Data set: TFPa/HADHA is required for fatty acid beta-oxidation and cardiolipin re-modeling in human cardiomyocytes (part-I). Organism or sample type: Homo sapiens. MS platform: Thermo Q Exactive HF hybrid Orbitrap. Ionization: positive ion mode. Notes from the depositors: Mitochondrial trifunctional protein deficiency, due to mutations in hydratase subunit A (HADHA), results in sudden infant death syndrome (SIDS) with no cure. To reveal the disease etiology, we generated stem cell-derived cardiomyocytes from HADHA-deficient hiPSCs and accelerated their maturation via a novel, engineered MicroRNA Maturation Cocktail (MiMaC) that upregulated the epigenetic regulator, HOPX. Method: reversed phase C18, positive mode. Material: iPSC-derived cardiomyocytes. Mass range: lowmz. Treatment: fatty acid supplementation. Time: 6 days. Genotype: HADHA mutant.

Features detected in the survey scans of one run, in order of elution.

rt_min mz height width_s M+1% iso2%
0.44 217.1908 6.1e5 2 - -
0.44 221.2012 5.8e5 2 - -
0.44 241.1909 5.5e5 2 - -
0.44 183.1016 3.5e5 2 - -
0.44 193.1435 3.1e5 2 14 -
0.44 155.1065 3.1e5 2 - -
0.44 160.0426 2.9e5 2 - -
0.44 188.1280 2.4e5 2 - -
0.44 235.0979 2.0e5 2 - -
0.44 274.2013 1.8e5 2 - -
0.44 260.1854 1.8e5 3 - -
0.44 167.1067 1.7e5 4 - -
0.44 357.0880 1.7e5 1 - -
0.44 133.0759 1.7e5 2 - -
0.44 380.1637 1.7e5 2 - -
0.45 160.0756 1.1e6 2 - -
0.45 295.2379 6.9e5 2 18 -
0.45 186.1487 6.9e5 2 - -
0.45 183.1491 6.8e5 2 - -
0.45 293.2222 5.9e5 2 14 -
0.45 138.1277 2.7e5 2 - -
0.45 198.1488 2.6e5 2 - -
0.45 291.1013 2.3e5 3 - -
0.46 235.2167 8.8e5 2 - -
0.46 367.1318 4.3e5 2 - -
0.46 332.2428 3.1e5 2 - -
0.46 165.0480 2.9e5 2 - -
0.46 288.2166 2.8e5 2 - -
0.46 200.0697 2.6e5 4 23 -
0.46 221.1646 2.4e5 2 - -
0.47 217.1067 3.9e5 3 - -
0.47 251.1852 3.3e5 2 - -
0.47 212.1647 2.8e5 2 - -
0.47 231.1701 2.4e5 2 - -
0.47 186.2215 2.4e5 2 - -
0.47 200.1644 2.3e5 2 - -
0.47 146.9802 2.1e5 8 - -
0.47 230.1749 1.9e5 2 - -
0.47 234.1334 1.7e5 2 - -
0.48 309.2534 1.4e6 2 19 -
0.48 386.1894 5.3e5 2 24 -
0.48 194.1175 4.8e5 70 - -
0.48 144.9820 4.5e5 11 - -
0.48 209.2010 2.4e5 2 - -
0.48 184.2058 2.3e5 2 - -
0.48 311.1462 4.7e5 3 - -
0.48 306.1908 4.3e5 2 - -
0.48 233.0783 3.8e5 2 - -
0.48 334.2221 3.4e5 2 - -
0.48 232.1538 2.4e5 2 - -
0.48 357.2531 2.1e5 2 - -
0.48 214.1085 1.7e5 9 - -
0.49 252.2167 2.2e6 2 13 -
0.49 244.1906 1.4e6 2 - -
0.49 131.1065 7.4e5 2 - -
0.49 289.2483 5.6e5 2 - -
0.49 259.1472 5.1e5 9 - -
0.49 229.1407 4.7e5 2 - -
0.49 266.1724 2.7e5 2 - -
0.49 189.1484 2.4e5 2 - -
0.49 138.0913 1.7e5 9 - -
0.49 183.0915 1.6e5 2 - -
0.50 307.2378 5.2e5 2 25 -
0.51 323.2691 4.3e5 2 23 -
0.51 196.1590 1.9e5 11 - -
0.51 376.1754 1.7e5 2 - -
0.52 316.2481 6.9e5 2 - -
0.52 125.9862 2.7e5 12 - -
0.52 167.0126 2.0e5 10 - -
0.52 224.1279 2.0e5 2 - -
0.52 167.9936 1.6e5 1 - -
0.53 360.2742 7.3e5 2 18 -
0.53 325.2201 6.2e5 11 - -
0.54 321.2534 3.9e5 4 - -
0.54 144.1382 1.9e5 2 - -
0.54 391.2297 1.7e5 2 - -
0.55 268.1937 1.3e6 27 8 -
0.55 228.1958 5.8e5 3 11 -
0.55 250.1775 1.9e5 3 - -
0.55 273.2536 1.8e5 3 - -
0.55 290.0744 4.0e5 2 - -
0.55 261.1097 3.8e5 2 - -
0.55 283.1803 3.4e5 5 - -
0.55 163.0753 2.9e5 2 - -
0.55 284.1850 2.7e5 2 - -
0.55 257.1681 2.5e5 2 - -
0.55 366.2635 2.3e5 11 - -
0.55 277.2640 2.1e5 1 - -
0.55 239.1278 2.1e5 2 - -
0.55 292.0726 1.9e5 2 - -
0.55 203.1213 1.8e5 2 - -
0.56 292.1751 1.9e5 2 - -
0.56 142.0038 1.7e5 11 - -
0.57 296.2582 3.1e5 6 11 -
0.57 220.9342 2.9e5 9 - -
0.57 278.8931 2.5e5 9 - -
0.57 368.2794 1.8e5 3 - -
0.57 273.0908 1.7e5 2 - -
0.58 294.2425 5.9e5 4 - -
0.58 432.2377 3.5e5 2 24 -
0.58 342.2638 3.1e5 2 - -
0.58 345.2036 1.7e5 3 - -
0.59 357.3109 4.6e5 3 17 -
0.59 351.3005 3.2e5 2 - -
0.59 312.2529 2.5e5 3 - -
0.59 198.1765 2.1e5 8 - -
0.59 243.2430 1.9e5 2 - -
0.60 269.2016 5.9e5 5 - -
0.60 386.2897 5.4e5 2 - -
0.60 336.2506 3.2e5 3 - -
0.60 314.2685 2.6e5 2 - -
0.61 460.2691 1.9e5 10 - -
0.62 505.4101 5.5e5 3 - -
0.62 420.2967 1.3e6 2 - -
0.62 444.2956 7.2e5 2 - -
0.63 773.4926 2.0e6 2 - -
0.63 225.1958 1.4e6 2 - -
0.63 399.8971 1.3e6 2 - -
0.63 386.8367 1.3e6 2 - -
0.63 435.3315 7.3e5 2 - -
0.65 368.2789 9.3e5 3 - -
0.65 230.1400 5.2e5 108 - -
0.65 166.0974 5.2e5 108 - -
0.66 278.8931 2.8e5 34 - -
0.67 432.2376 2.1e6 2 24 -
0.67 415.2111 1.5e6 2 27 -
0.67 125.9862 3.3e5 29 - -
0.67 388.3054 1.7e6 2 27 -
0.67 283.1803 1.9e5 27 - -
0.67 355.2953 1.9e5 2 - -
0.67 310.2373 1.8e5 2 - -
0.68 407.3014 1.8e6 2 25 -
0.68 390.2746 3.8e5 2 - -
0.68 435.3327 2.6e5 1 - -
0.69 270.1058 2.2e5 1 - -
0.70 200.2371 2.7e5 2 - -
0.70 323.3054 1.8e5 4 - -
0.71 428.3842 2.0e6 2 23 -
0.71 363.2615 1.1e6 2 - -
0.71 442.3998 5.3e5 2 - -
0.71 385.3170 4.6e5 2 - -
0.71 216.1954 3.0e5 2 - -
0.71 253.0825 1.6e5 2 - -
0.71 384.2852 4.3e5 3 - -
0.71 339.2276 4.3e5 3 - -
0.71 361.2095 2.4e5 2 - -
0.72 316.2844 1.6e6 2 20 -
0.72 361.3422 1.3e6 2 19 -
0.72 338.2663 1.2e6 2 21 -
0.72 298.2739 6.3e5 3 - -
0.73 241.1730 1.9e6 2 - -
0.73 227.2003 4.1e5 2 - -
0.73 213.1849 2.5e5 3 - -
0.73 220.9343 2.5e5 74 - -
0.73 363.3003 2.0e5 2 - -
0.74 340.2953 1.1e6 1 13 -
0.74 313.3210 9.5e5 1 - -
0.74 261.2210 6.6e5 1 - -
0.74 288.2893 5.0e5 3 - -
0.74 383.3628 5.0e5 3 - -
0.74 230.2475 4.0e5 2 - -
0.74 296.2581 3.2e5 2 - -
0.74 438.3179 3.2e5 2 26 -
0.74 272.2580 2.9e5 2 - -
0.74 270.2425 2.8e5 2 - -
0.74 355.3062 2.7e5 3 - -
0.74 314.2687 2.7e5 2 - -
0.74 359.3264 2.3e5 3 - -
0.74 305.2584 2.2e5 2 - -
0.74 377.3158 2.0e5 1 - -
0.74 336.2508 1.9e5 3 - -
0.74 493.3744 1.1e6 1 - -
0.74 294.2424 9.4e5 2 22 -
0.74 280.2632 3.3e5 2 - -
0.74 339.3003 3.1e5 2 - -
0.74 316.2245 2.4e5 3 - -
0.74 231.1588 2.0e5 1 - -
0.78 129.1021 4.3e5 10 - -
0.79 331.2166 6.3e5 5 27 -
0.80 144.9821 3.5e5 67 - -
0.80 196.1801 1.7e5 16 - -
0.80 299.1403 1.7e5 5 - -
0.81 319.2435 1.7e5 5 - -
0.82 167.0126 1.8e5 12 - -
0.82 146.9802 1.6e5 64 - -
0.83 129.1021 4.7e5 21 - -
0.84 274.0354 1.9e5 3 - -
0.85 396.3105 4.8e5 4 21 -
0.86 141.0003 2.1e6 18 6 -
0.86 214.1016 6.8e5 17 - -
0.86 440.3367 4.2e5 4 25 -
0.86 233.1115 3.1e5 6 - -
0.87 259.1472 5.5e5 18 17 -
0.87 214.0704 1.8e5 5 - -
0.91 294.2426 5.9e5 9 24 -
0.91 339.3003 2.9e5 8 24 -
0.93 304.2997 1.4e6 3 24 -
0.93 374.2684 2.1e5 3 16 -
0.93 196.1611 1.9e5 12 - -
0.94 396.3106 3.7e5 7 37 -
